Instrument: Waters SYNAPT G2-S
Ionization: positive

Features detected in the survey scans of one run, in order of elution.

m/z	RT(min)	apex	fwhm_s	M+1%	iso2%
341.352	18.47	8.9e2	316	-	-
327.078	18.47	6.6e2	164	-	-
688.526	18.47	6.1e2	46	-	-
428.371	18.47	6.1e2	69	-	-
195.114	18.47	5.4e2	44	-	-
821.734	18.47	5.3e2	49	-	-
223.180	18.47	4.5e2	36	-	-
768.700	18.47	4.3e2	24	-	-
182.174	18.55	8.9e2	78	-	-
223.064	18.55	8.8e2	102	-	-
325.212	18.55	5.9e2	193	-	-
672.522	18.55	5.9e2	91	-	-
688.516	18.55	5.7e2	49	-	-
790.592	18.55	4.7e2	25	-	-
380.289	18.55	4.4e2	34	-	-
783.151	18.55	4.0e2	20	-	-
750.521	18.61	1.5e3	58	-	-
628.498	18.61	7.0e2	176	-	-
696.437	18.61	6.9e2	140	-	-
325.329	18.61	6.9e2	74	-	-
261.195	18.61	6.8e2	140	-	-
153.091	18.61	6.0e2	161	-	-
354.285	18.61	5.7e2	127	-	-
794.714	18.61	5.5e2	42	-	-
185.166	18.61	4.6e2	37	-	-
233.165	18.61	4.1e2	53	-	-
689.191	18.69	1.1e3	32	67	-
311.204	18.69	9.8e2	196	-	-
234.184	18.69	9.4e2	37	-	-
846.698	18.69	7.6e2	156	-	-
176.108	18.69	7.6e2	70	-	-
328.209	18.69	7.2e2	98	-	-
362.365	18.69	6.9e2	44	-	-
211.181	18.69	5.8e2	90	-	-
305.185	18.69	5.7e2	135	-	-
782.721	18.69	4.8e2	44	-	-
839.644	18.69	4.4e2	44	-	-
149.060	18.69	4.4e2	29	-	-
801.628	18.69	3.8e2	32	-	-
689.203	18.75	2.2e3	140	35	-
